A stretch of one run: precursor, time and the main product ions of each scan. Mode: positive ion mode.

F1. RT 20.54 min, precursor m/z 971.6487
peak_mz=69.0455 | height=7; peak_mz=227.1569 | height=9; peak_mz=399.1792 | height=4; peak_mz=423.3767 | height=22; peak_mz=424.3803 | height=15; peak_mz=425.3798 | height=5; peak_mz=437.3951 | height=5; peak_mz=479.3548 | height=5; peak_mz=479.4392 | height=7; peak_mz=480.3577 | height=4; peak_mz=480.4439 | height=8; peak_mz=481.3674 | height=5; peak_mz=481.4500 | height=3; peak_mz=971.6507 | height=100

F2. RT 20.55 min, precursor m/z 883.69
peak_mz=69.0456 | height=17; peak_mz=227.1578 | height=27; peak_mz=259.1703 | height=8; peak_mz=355.2820 | height=47; peak_mz=356.2846 | height=9; peak_mz=396.4576 | height=8; peak_mz=423.3767 | height=100; peak_mz=424.3794 | height=20; peak_mz=427.2469 | height=6; peak_mz=437.3943 | height=12; peak_mz=459.2025 | height=5; peak_mz=479.4401 | height=8; peak_mz=639.4234 | height=5; peak_mz=784.7455 | height=5

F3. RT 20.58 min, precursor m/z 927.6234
peak_mz=312.3266 | height=2; peak_mz=396.4573 | height=3; peak_mz=397.4590 | height=3; peak_mz=423.3755 | height=4; peak_mz=437.3920 | height=51; peak_mz=438.3952 | height=12; peak_mz=454.4982 | height=3; peak_mz=812.7917 | height=4; peak_mz=828.7706 | height=2; peak_mz=846.7876 | height=2; peak_mz=927.6245 | height=100

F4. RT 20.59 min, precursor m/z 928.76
peak_mz=69.0456 | height=5; peak_mz=92.0413 | height=5; peak_mz=284.2957 | height=4; peak_mz=312.3257 | height=11; peak_mz=396.4570 | height=4; peak_mz=423.3756 | height=10; peak_mz=437.3922 | height=100; peak_mz=438.3946 | height=37; peak_mz=439.3965 | height=8; peak_mz=454.4985 | height=4; peak_mz=473.3253 | height=5; peak_mz=479.4411 | height=4; peak_mz=812.7861 | height=14; peak_mz=813.7928 | height=9

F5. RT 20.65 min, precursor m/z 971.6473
peak_mz=69.0457 | height=4; peak_mz=227.1573 | height=3; peak_mz=399.1806 | height=2; peak_mz=423.3767 | height=12; peak_mz=424.3798 | height=8; peak_mz=425.3756 | height=2; peak_mz=437.3933 | height=2; peak_mz=479.3598 | height=2; peak_mz=479.4360 | height=4; peak_mz=480.3547 | height=2; peak_mz=480.4388 | height=3; peak_mz=481.3102 | height=7; peak_mz=481.3700 | height=2; peak_mz=971.6490 | height=100

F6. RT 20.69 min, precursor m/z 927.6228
peak_mz=89.0604 | height=1; peak_mz=92.0488 | height=1; peak_mz=312.3269 | height=1; peak_mz=423.3754 | height=2; peak_mz=437.3923 | height=21; peak_mz=438.3954 | height=6; peak_mz=454.4966 | height=1; peak_mz=812.7875 | height=3; peak_mz=828.7735 | height=1; peak_mz=846.7761 | height=1; peak_mz=927.6229 | height=100

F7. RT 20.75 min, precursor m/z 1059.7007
peak_mz=198.9742 | height=6; peak_mz=396.4565 | height=59; peak_mz=397.4594 | height=20; peak_mz=399.1832 | height=2; peak_mz=423.3746 | height=4; peak_mz=437.3908 | height=4; peak_mz=792.4888 | height=4; peak_mz=793.4970 | height=6; peak_mz=794.5020 | height=3; peak_mz=1059.7026 | height=100

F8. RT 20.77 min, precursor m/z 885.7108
peak_mz=69.0455 | height=16; peak_mz=223.1809 | height=10; peak_mz=227.1577 | height=26; peak_mz=284.2955 | height=6; peak_mz=312.3264 | height=11; peak_mz=317.2866 | height=6; peak_mz=396.4564 | height=12; peak_mz=423.3765 | height=100; peak_mz=424.3791 | height=27; peak_mz=429.2609 | height=7; peak_mz=437.3927 | height=7; peak_mz=479.3591 | height=10; peak_mz=479.4370 | height=9; peak_mz=770.7758 | height=6

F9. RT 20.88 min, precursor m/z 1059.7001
peak_mz=198.9741 | height=5; peak_mz=312.3635 | height=2; peak_mz=396.4568 | height=8; peak_mz=397.4634 | height=2; peak_mz=399.1768 | height=3; peak_mz=423.3766 | height=3; peak_mz=437.3940 | height=3; peak_mz=438.5032 | height=11; peak_mz=439.5085 | height=2; peak_mz=479.4412 | height=2; peak_mz=585.4499 | height=2; peak_mz=792.4843 | height=3; peak_mz=793.4940 | height=6; peak_mz=1059.7024 | height=100

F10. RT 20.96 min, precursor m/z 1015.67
peak_mz=312.3622 | height=15; peak_mz=423.3756 | height=2; peak_mz=438.5034 | height=55; peak_mz=439.5066 | height=7; peak_mz=1015.6755 | height=100

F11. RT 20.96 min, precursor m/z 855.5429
peak_mz=69.0456 | height=3; peak_mz=312.3621 | height=2; peak_mz=399.1777 | height=2; peak_mz=423.3765 | height=13; peak_mz=424.3804 | height=3; peak_mz=437.3926 | height=6; peak_mz=438.5037 | height=48; peak_mz=439.5071 | height=16; peak_mz=440.5110 | height=3; peak_mz=855.5438 | height=100

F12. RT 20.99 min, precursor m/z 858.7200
peak_mz=60.0452 | height=11; peak_mz=184.0735 | height=9; peak_mz=266.2841 | height=12; peak_mz=284.2947 | height=64; peak_mz=285.2984 | height=9; peak_mz=302.3053 | height=25; peak_mz=312.3264 | height=20; peak_mz=437.3929 | height=8; peak_mz=438.5032 | height=100; peak_mz=439.5064 | height=33; peak_mz=742.7429 | height=34; peak_mz=743.7460 | height=19; peak_mz=760.7526 | height=14; peak_mz=761.7570 | height=9

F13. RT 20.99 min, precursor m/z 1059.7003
peak_mz=198.9745 | height=4; peak_mz=312.3623 | height=5; peak_mz=355.1513 | height=2; peak_mz=396.4576 | height=2; peak_mz=399.1776 | height=3; peak_mz=423.3796 | height=2; peak_mz=437.3940 | height=2; peak_mz=438.5036 | height=23; peak_mz=439.5071 | height=5; peak_mz=443.2088 | height=2; peak_mz=792.4875 | height=2; peak_mz=793.4933 | height=5; peak_mz=794.5074 | height=2; peak_mz=1059.7021 | height=100

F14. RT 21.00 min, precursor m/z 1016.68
peak_mz=312.3625 | height=31; peak_mz=313.3654 | height=7; peak_mz=355.2834 | height=3; peak_mz=423.3768 | height=3; peak_mz=437.3926 | height=3; peak_mz=438.5035 | height=100; peak_mz=439.5067 | height=37; peak_mz=1016.6789 | height=95

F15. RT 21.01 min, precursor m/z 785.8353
peak_mz=184.0735 | height=25; peak_mz=195.0031 | height=8; peak_mz=312.3624 | height=22; peak_mz=313.3658 | height=5; peak_mz=438.5033 | height=100; peak_mz=439.5069 | height=30

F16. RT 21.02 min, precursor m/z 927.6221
peak_mz=312.3271 | height=1; peak_mz=341.2676 | height=1; peak_mz=419.3257 | height=1; peak_mz=423.3788 | height=2; peak_mz=437.3921 | height=18; peak_mz=438.4014 | height=4; peak_mz=438.5030 | height=19; peak_mz=439.5056 | height=3; peak_mz=452.5193 | height=2; peak_mz=453.5232 | height=1; peak_mz=812.7853 | height=2; peak_mz=828.7728 | height=1; peak_mz=846.7869 | height=2; peak_mz=927.6222 | height=100

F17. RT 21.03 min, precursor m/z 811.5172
peak_mz=92.0483 | height=2; peak_mz=109.1015 | height=1; peak_mz=184.0732 | height=14; peak_mz=195.0027 | height=9; peak_mz=312.3625 | height=2; peak_mz=313.2745 | height=4; peak_mz=355.2816 | height=3; peak_mz=378.2982 | height=1; peak_mz=437.3924 | height=4; peak_mz=438.5029 | height=28; peak_mz=439.5071 | height=7; peak_mz=457.2946 | height=4; peak_mz=640.5247 | height=2; peak_mz=811.5174 | height=100

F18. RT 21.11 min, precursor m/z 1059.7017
peak_mz=198.9743 | height=4; peak_mz=312.3616 | height=3; peak_mz=396.4565 | height=1; peak_mz=399.1804 | height=3; peak_mz=423.3799 | height=3; peak_mz=437.3928 | height=3; peak_mz=438.5034 | height=13; peak_mz=439.5085 | height=2; peak_mz=443.2065 | height=2; peak_mz=791.4803 | height=2; peak_mz=792.4877 | height=3; peak_mz=793.4937 | height=7; peak_mz=794.5020 | height=2; peak_mz=1059.7021 | height=100

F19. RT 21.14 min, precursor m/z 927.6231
peak_mz=312.3266 | height=2; peak_mz=341.2669 | height=2; peak_mz=419.3230 | height=2; peak_mz=423.3758 | height=3; peak_mz=437.3920 | height=42; peak_mz=438.3953 | height=11; peak_mz=438.5024 | height=13; peak_mz=439.5052 | height=3; peak_mz=452.5186 | height=4; peak_mz=453.5250 | height=2; peak_mz=812.7847 | height=3; peak_mz=828.7668 | height=2; peak_mz=846.7722 | height=2; peak_mz=927.6234 | height=100

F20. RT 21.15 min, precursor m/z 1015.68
peak_mz=259.1702 | height=2; peak_mz=311.1270 | height=2; peak_mz=312.3622 | height=7; peak_mz=399.1802 | height=2; peak_mz=423.3766 | height=4; peak_mz=437.3929 | height=4; peak_mz=438.5034 | height=29; peak_mz=439.5054 | height=3; peak_mz=443.2047 | height=3; peak_mz=455.3500 | height=2; peak_mz=609.3668 | height=1; peak_mz=1015.6760 | height=100

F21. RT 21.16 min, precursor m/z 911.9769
peak_mz=69.0456 | height=4; peak_mz=423.3765 | height=11; peak_mz=424.3790 | height=4; peak_mz=437.3927 | height=19; peak_mz=438.4053 | height=13; peak_mz=438.5035 | height=100; peak_mz=439.3990 | height=5; peak_mz=439.5069 | height=29

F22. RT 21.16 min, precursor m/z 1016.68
peak_mz=92.0487 | height=2; peak_mz=259.1695 | height=3; peak_mz=311.1266 | height=3; peak_mz=312.3626 | height=18; peak_mz=313.3670 | height=4; peak_mz=355.2823 | height=9; peak_mz=423.3765 | height=10; peak_mz=437.3939 | height=5; peak_mz=438.4044 | height=2; peak_mz=438.5032 | height=53; peak_mz=439.5067 | height=17; peak_mz=443.2073 | height=3; peak_mz=455.3511 | height=5; peak_mz=1016.6791 | height=100

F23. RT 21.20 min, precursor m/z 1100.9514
peak_mz=437.3922 | height=13; peak_mz=438.3969 | height=5; peak_mz=438.5033 | height=100; peak_mz=439.5066 | height=23; peak_mz=609.3601 | height=6

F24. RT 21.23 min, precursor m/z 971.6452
peak_mz=69.0456 | height=8; peak_mz=399.1779 | height=4; peak_mz=423.3766 | height=29; peak_mz=424.3795 | height=19; peak_mz=425.3777 | height=5; peak_mz=437.3940 | height=4; peak_mz=479.3659 | height=5; peak_mz=479.4333 | height=6; peak_mz=480.3579 | height=4; peak_mz=480.4437 | height=5; peak_mz=481.3110 | height=22; peak_mz=481.3688 | height=3; peak_mz=482.3145 | height=4; peak_mz=971.6498 | height=100

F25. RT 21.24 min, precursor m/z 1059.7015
peak_mz=92.0480 | height=3; peak_mz=198.9742 | height=6; peak_mz=396.4581 | height=4; peak_mz=399.1802 | height=4; peak_mz=423.3775 | height=7; peak_mz=437.3931 | height=5; peak_mz=438.5045 | height=5; peak_mz=443.2071 | height=3; peak_mz=487.2345 | height=4; peak_mz=585.4522 | height=4; peak_mz=792.4785 | height=5; peak_mz=793.4957 | height=11; peak_mz=794.5020 | height=4; peak_mz=1059.7015 | height=100

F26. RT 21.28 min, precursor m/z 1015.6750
peak_mz=259.1706 | height=4; peak_mz=311.1279 | height=3; peak_mz=312.3646 | height=4; peak_mz=355.1533 | height=1; peak_mz=399.1804 | height=6; peak_mz=405.3219 | height=1; peak_mz=423.3760 | height=11; peak_mz=424.3798 | height=3; peak_mz=437.3941 | height=4; peak_mz=438.5034 | height=16; peak_mz=443.2065 | height=7; peak_mz=455.3489 | height=8; peak_mz=479.4432 | height=3; peak_mz=1015.6766 | height=100

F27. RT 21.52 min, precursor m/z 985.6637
peak_mz=69.0456 | height=11; peak_mz=259.1694 | height=3; peak_mz=397.3228 | height=2; peak_mz=423.3765 | height=30; peak_mz=424.3792 | height=23; peak_mz=425.3788 | height=5; peak_mz=479.4390 | height=12; peak_mz=480.4410 | height=15; peak_mz=481.4448 | height=5; peak_mz=487.2346 | height=3; peak_mz=495.3430 | height=6; peak_mz=507.4721 | height=3; peak_mz=531.2564 | height=2; peak_mz=985.6647 | height=100

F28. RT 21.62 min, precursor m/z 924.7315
peak_mz=69.0458 | height=4; peak_mz=71.0864 | height=4; peak_mz=89.0604 | height=31; peak_mz=133.0860 | height=18; peak_mz=177.1128 | height=4; peak_mz=341.2658 | height=7; peak_mz=385.2919 | height=4; peak_mz=423.3759 | height=20; peak_mz=465.3742 | height=4; peak_mz=487.2319 | height=14; peak_mz=826.7635 | height=92; peak_mz=827.7657 | height=56; peak_mz=844.7731 | height=100; peak_mz=845.7774 | height=55

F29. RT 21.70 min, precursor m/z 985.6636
peak_mz=69.0457 | height=10; peak_mz=92.0412 | height=5; peak_mz=311.1260 | height=2; peak_mz=363.3115 | height=5; peak_mz=385.2931 | height=3; peak_mz=423.3761 | height=28; peak_mz=424.3796 | height=23; peak_mz=425.3817 | height=6; peak_mz=479.4394 | height=14; peak_mz=480.4406 | height=11; peak_mz=481.4472 | height=6; peak_mz=495.3368 | height=13; peak_mz=531.2604 | height=4; peak_mz=985.6653 | height=100

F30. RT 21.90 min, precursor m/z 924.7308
peak_mz=89.0604 | height=19; peak_mz=133.0860 | height=11; peak_mz=319.2845 | height=9; peak_mz=341.2652 | height=7; peak_mz=385.2928 | height=10; peak_mz=423.3763 | height=17; peak_mz=429.3189 | height=13; peak_mz=433.3381 | height=4; peak_mz=465.3720 | height=4; peak_mz=487.2292 | height=16; peak_mz=826.7624 | height=88; peak_mz=827.7659 | height=59; peak_mz=844.7723 | height=100; peak_mz=845.7776 | height=47

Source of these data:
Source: Nostoc punctiforme
Instrument: Q Exactive
Preparation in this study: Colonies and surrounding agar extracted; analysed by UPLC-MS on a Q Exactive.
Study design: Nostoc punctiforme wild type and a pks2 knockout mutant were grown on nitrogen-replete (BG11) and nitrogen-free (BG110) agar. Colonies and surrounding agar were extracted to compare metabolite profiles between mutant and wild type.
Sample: genotype: pks2 knockout; strain: ATCC 29133 (PCC 73102)
Study: Nostoc punctiforme ATCC 29133
